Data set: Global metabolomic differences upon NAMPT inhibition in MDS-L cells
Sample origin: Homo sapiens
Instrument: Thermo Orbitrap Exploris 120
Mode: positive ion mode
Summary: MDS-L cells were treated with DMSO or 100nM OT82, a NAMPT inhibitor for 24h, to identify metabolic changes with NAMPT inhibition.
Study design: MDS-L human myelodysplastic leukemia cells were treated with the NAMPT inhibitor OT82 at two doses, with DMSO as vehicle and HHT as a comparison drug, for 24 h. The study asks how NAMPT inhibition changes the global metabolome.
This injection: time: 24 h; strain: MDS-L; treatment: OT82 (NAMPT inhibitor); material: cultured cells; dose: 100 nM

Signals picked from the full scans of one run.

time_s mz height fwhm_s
46 614.558 5.2e4 3
46 406.683 5.2e4 2
46 164.008 5.2e4 3
46 668.570 4.6e4 1
46 177.025 4.3e4 4
46 924.384 7.8e4 4
46 610.612 7.3e4 4
46 794.423 6.4e4 3
46 880.402 6.3e4 3
46 157.013 6.3e4 61
46 154.881 5.5e4 4
46 638.585 5.4e4 3
46 762.488 5.0e4 3
46 777.488 4.6e4 2
46 207.972 4.5e4 2
46 696.590 5.4e4 2
46 926.429 5.3e4 5
46 271.965 5.2e4 3
46 779.484 4.2e4 2
46 285.996 3.6e4 2
46 214.006 4.8e4 4
46 264.014 4.7e4 2
46 558.739 4.3e4 2
46 324.735 4.1e4 3
47 448.715 5.2e4 2
47 290.803 4.2e4 6
47 79.011 2.9e4 2
47 338.837 4.4e4 3
47 582.718 3.0e4 1
47 139.054 8.8e4 6
47 500.780 6.5e4 2
47 79.028 5.6e4 4
47 662.706 5.3e4 2
47 142.026 4.3e4 5
47 311.983 4.0e4 1
47 326.014 3.8e4 2
47 79.031 3.1e4 4
47 642.721 2.8e4 2
48 524.807 1.0e5 2
48 560.784 8.7e4 1
